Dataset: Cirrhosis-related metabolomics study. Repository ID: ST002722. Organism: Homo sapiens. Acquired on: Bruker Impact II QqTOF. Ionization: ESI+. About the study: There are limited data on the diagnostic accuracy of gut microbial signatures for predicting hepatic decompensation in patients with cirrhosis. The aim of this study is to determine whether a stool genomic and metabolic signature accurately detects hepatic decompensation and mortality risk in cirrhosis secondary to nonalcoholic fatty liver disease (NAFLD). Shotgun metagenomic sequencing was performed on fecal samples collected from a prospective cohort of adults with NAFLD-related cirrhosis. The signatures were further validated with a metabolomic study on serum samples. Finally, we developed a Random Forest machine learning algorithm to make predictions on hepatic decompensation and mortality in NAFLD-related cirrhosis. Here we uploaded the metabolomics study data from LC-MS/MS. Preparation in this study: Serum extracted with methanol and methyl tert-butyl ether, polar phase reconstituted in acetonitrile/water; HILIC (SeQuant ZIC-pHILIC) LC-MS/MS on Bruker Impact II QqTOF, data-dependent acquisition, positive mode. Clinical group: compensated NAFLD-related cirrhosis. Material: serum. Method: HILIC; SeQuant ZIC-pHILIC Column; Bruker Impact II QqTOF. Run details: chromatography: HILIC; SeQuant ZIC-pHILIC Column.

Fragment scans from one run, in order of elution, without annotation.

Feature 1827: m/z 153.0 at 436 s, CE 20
110.0   100.0%, 136.0   29.8%, 153.0   89.8%

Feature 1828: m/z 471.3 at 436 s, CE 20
71.1   5.3%, 95.1   7.0%, 99.0   7.6%, 104.1   6.8%, 109.1   6.4%, 155.0   44.8%, 173.0   9.2%, 239.2   10.1%, 311.3   6.3%, 313.3   94.2%, 314.3   19.8%, 393.2   100.0%, 394.3   19.7%, 395.3   5.7%, 469.3   11.4%

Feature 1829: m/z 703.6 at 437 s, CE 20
184.1   100.0%, 185.1   6.9%, 496.3   3.2%, 701.6   11.0%, 703.6   40.5%

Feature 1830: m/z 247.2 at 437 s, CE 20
88.1   13.1%, 118.1   31.9%, 144.1   21.7%, 146.1   85.5%, 188.1   100.0%

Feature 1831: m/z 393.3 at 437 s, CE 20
155.0   100.0%

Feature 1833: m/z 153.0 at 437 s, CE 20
110.0   98.8%, 136.0   26.1%, 153.0   100.0%

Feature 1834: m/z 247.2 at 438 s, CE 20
88.1   14.0%, 118.1   28.5%, 144.1   21.5%, 146.1   93.0%, 188.1   100.0%, 189.1   19.7%

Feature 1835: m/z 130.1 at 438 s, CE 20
73.1   51.3%, 84.0   100.0%

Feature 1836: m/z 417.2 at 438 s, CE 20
155.0   100.0%

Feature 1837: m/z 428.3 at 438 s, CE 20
99.0   9.5%, 155.0   48.6%, 239.2   10.3%, 313.3   100.0%, 314.3   19.4%, 393.2   70.5%, 394.3   20.5%

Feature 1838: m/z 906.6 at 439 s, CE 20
496.3   100.0%, 497.4   26.7%, 498.4   4.5%

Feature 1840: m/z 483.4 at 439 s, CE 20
86.1   10.9%, 104.1   100.0%, 105.1   8.3%, 184.1   28.8%, 481.4   13.8%, 483.3   6.5%, 483.4   29.5%

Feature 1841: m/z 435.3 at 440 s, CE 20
155.0   100.0%, 337.3   83.1%

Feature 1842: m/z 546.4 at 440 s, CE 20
104.1   78.0%, 184.1   71.6%, 544.3   84.3%, 546.4   100.0%

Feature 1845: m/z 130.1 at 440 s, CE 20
73.1   16.2%, 84.0   100.0%

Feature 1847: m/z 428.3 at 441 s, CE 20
71.1   7.8%, 83.1   6.8%, 85.1   9.5%, 95.1   6.6%, 99.0   9.6%, 109.1   6.6%, 155.0   56.2%, 173.0   11.5%, 239.2   13.6%, 311.3   10.1%, 313.3   100.0%, 314.3   16.9%, 391.2   6.7%, 393.2   97.2%, 394.3   26.6%

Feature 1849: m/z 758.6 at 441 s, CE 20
184.1   100.0%, 758.6   88.4%

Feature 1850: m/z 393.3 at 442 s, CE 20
155.0   100.0%

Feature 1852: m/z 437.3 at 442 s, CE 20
155.0   100.0%, 337.3   80.4%

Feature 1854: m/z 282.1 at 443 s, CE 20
73.0   95.0%, 282.1   100.0%

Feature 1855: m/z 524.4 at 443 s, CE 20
86.1   3.5%, 104.1   61.8%, 105.1   3.9%, 125.0   0.8%, 184.1   67.9%, 185.1   4.8%, 186.1   0.8%, 258.1   1.9%, 341.3   1.1%, 504.4   1.6%, 506.4   5.0%, 507.4   1.3%, 522.4   32.5%, 524.4   100.0%

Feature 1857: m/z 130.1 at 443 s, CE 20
73.1   6.2%, 84.0   100.0%, 85.1   6.8%, 130.1   11.5%

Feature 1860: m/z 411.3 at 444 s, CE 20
155.0   100.0%, 313.3   91.2%, 393.2   60.1%

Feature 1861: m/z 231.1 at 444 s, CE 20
84.0   89.7%, 120.1   100.0%

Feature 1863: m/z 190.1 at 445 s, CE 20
84.0   99.0%, 130.1   100.0%

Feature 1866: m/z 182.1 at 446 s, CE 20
182.1   100.0%

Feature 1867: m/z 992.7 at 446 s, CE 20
496.3   24.4%, 497.3   7.2%, 992.7   100.0%

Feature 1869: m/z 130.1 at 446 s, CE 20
73.1   3.2%, 84.0   100.0%, 85.1   5.5%, 130.1   9.6%

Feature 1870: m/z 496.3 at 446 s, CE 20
86.1   3.3%, 104.1   75.7%, 105.1   3.9%, 125.0   1.3%, 184.1   99.9%, 185.1   5.0%, 258.1   1.6%, 313.3   1.9%, 478.3   5.8%, 479.3   1.6%, 494.3   1.1%, 496.3   100.0%

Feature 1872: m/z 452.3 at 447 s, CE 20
83.1   7.8%, 95.1   9.7%, 99.0   22.6%, 109.1   12.7%, 155.0   78.2%, 173.0   19.4%, 245.2   10.7%, 263.2   41.1%, 264.2   7.4%, 265.3   10.4%, 337.3   100.0%, 338.3   24.9%, 339.3   49.4%, 340.3   7.8%, 417.2   51.0%, 418.3   10.5%, 419.3   44.0%, 420.3   9.4%

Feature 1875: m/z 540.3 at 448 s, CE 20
104.1   52.7%, 155.0   39.6%, 184.1   26.0%, 313.3   46.5%, 393.2   100.0%, 538.4   20.8%

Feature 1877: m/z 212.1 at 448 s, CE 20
212.1   100.0%

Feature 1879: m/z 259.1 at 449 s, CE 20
84.0   37.6%, 130.1   100.0%, 131.1   4.3%

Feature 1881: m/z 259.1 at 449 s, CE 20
84.0   36.0%, 85.1   2.7%, 130.1   100.0%, 131.1   7.6%

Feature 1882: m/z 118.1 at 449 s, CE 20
118.1   100.0%

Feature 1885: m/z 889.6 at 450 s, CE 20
496.3   100.0%, 872.6   81.7%

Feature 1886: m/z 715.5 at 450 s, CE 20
184.1   100.0%

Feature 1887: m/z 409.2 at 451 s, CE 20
155.0   85.0%, 313.3   100.0%, 393.2   63.2%

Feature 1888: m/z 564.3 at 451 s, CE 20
155.0   99.7%, 337.3   100.0%, 419.3   97.9%

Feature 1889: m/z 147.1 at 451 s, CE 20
84.0   100.0%, 130.1   68.9%

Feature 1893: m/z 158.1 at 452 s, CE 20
158.1   100.0%

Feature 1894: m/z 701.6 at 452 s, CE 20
184.1   100.0%, 185.1   5.0%, 701.6   13.0%

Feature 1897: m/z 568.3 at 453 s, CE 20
104.1   68.4%, 155.0   67.6%, 184.1   63.3%, 339.3   69.7%, 419.3   71.6%, 568.4   100.0%

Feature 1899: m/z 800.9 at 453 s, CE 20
184.1   100.0%

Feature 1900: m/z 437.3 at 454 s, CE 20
155.0   100.0%, 337.3   97.3%

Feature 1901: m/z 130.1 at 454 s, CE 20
84.0   100.0%, 85.1   4.2%, 130.1   8.0%

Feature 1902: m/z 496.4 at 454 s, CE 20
86.1   3.7%, 104.1   74.5%, 105.1   3.6%, 125.0   1.4%, 184.1   98.5%, 185.1   4.7%, 258.1   1.8%, 313.3   1.9%, 478.3   5.9%, 479.3   1.6%, 494.3   1.3%, 496.3   100.0%

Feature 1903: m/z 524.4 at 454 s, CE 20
86.1   2.6%, 104.1   65.3%, 105.1   3.6%, 125.0   0.9%, 184.1   73.6%, 185.1   4.5%, 258.1   1.9%, 341.3   1.0%, 504.4   1.5%, 506.4   5.6%, 507.4   1.4%, 522.4   29.6%, 524.4   100.0%

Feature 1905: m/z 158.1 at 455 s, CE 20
98.1   6.9%, 112.1   6.0%, 158.1   100.0%

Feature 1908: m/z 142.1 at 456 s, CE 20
142.1   100.0%

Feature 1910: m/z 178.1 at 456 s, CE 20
178.1   100.0%

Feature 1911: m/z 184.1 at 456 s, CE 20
104.1   100.0%

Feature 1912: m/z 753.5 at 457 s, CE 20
184.1   21.9%, 496.3   100.0%, 497.4   33.3%

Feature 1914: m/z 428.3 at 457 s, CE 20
71.1   10.4%, 81.1   5.6%, 85.1   5.5%, 95.1   9.4%, 99.0   11.9%, 109.1   6.8%, 155.0   44.8%, 173.0   7.2%, 239.2   9.8%, 311.3   9.6%, 313.3   95.3%, 314.3   22.8%, 391.2   6.2%, 393.2   100.0%, 394.2   22.2%

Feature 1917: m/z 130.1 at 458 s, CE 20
84.0   100.0%, 85.1   6.1%, 130.1   9.3%

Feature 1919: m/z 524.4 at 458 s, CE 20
86.1   3.6%, 104.1   68.2%, 105.1   3.3%, 125.0   1.0%, 184.1   76.8%, 185.1   4.1%, 258.1   1.9%, 341.3   1.3%, 504.4   1.2%, 506.4   4.5%, 507.4   1.4%, 522.4   31.5%, 524.4   100.0%

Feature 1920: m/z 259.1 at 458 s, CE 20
84.0   33.9%, 85.1   1.5%, 130.1   100.0%, 131.1   5.9%

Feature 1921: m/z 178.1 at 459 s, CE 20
178.1   100.0%

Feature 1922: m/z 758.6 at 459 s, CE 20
184.1   87.5%, 185.1   5.7%, 758.6   100.0%

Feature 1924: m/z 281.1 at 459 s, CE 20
73.0   21.1%, 152.0   100.0%, 170.0   11.8%

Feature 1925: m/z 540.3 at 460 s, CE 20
104.1   17.6%, 155.0   39.1%, 184.1   15.4%, 239.2   13.8%, 313.3   80.5%, 314.3   20.4%, 393.2   100.0%, 394.3   22.8%

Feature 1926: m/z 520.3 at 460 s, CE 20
86.1   4.8%, 104.1   94.7%, 105.1   2.2%, 125.0   1.2%, 184.1   100.0%, 185.1   2.2%, 258.1   2.6%, 341.3   1.4%, 459.3   2.0%, 502.3   1.6%, 504.4   3.8%, 506.4   6.4%, 518.3   3.2%, 520.3   29.6%

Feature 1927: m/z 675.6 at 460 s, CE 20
184.1   100.0%, 675.6   44.1%

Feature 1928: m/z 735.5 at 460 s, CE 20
184.1   100.0%

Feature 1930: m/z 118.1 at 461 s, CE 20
72.1   25.5%, 118.1   100.0%

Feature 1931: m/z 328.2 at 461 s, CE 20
120.1   100.0%, 162.1   50.1%, 166.1   83.9%

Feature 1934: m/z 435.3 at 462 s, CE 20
155.0   74.0%, 263.2   52.4%, 337.3   100.0%, 339.3   45.0%, 417.3   54.4%

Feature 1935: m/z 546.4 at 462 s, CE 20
104.1   79.5%, 184.1   89.9%, 544.3   79.5%, 546.4   100.0%

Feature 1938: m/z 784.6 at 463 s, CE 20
184.1   100.0%, 525.4   9.5%, 782.6   39.1%, 784.6   51.9%

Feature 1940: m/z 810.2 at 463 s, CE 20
184.1   100.0%, 297.1   29.9%, 808.6   49.1%

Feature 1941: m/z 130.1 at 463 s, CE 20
84.0   100.0%, 85.1   4.3%, 130.1   8.6%

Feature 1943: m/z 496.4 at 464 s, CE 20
86.1   3.6%, 104.1   73.3%, 105.1   4.2%, 125.0   1.3%, 184.1   100.0%, 185.1   5.1%, 258.1   2.1%, 313.3   1.8%, 478.3   6.1%, 479.3   1.5%, 494.3   1.1%, 496.3   99.6%

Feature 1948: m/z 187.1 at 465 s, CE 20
84.0   100.0%, 130.1   89.2%

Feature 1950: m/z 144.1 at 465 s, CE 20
84.0   100.0%, 84.1   15.4%, 98.1   12.5%, 130.1   68.1%, 144.1   88.9%
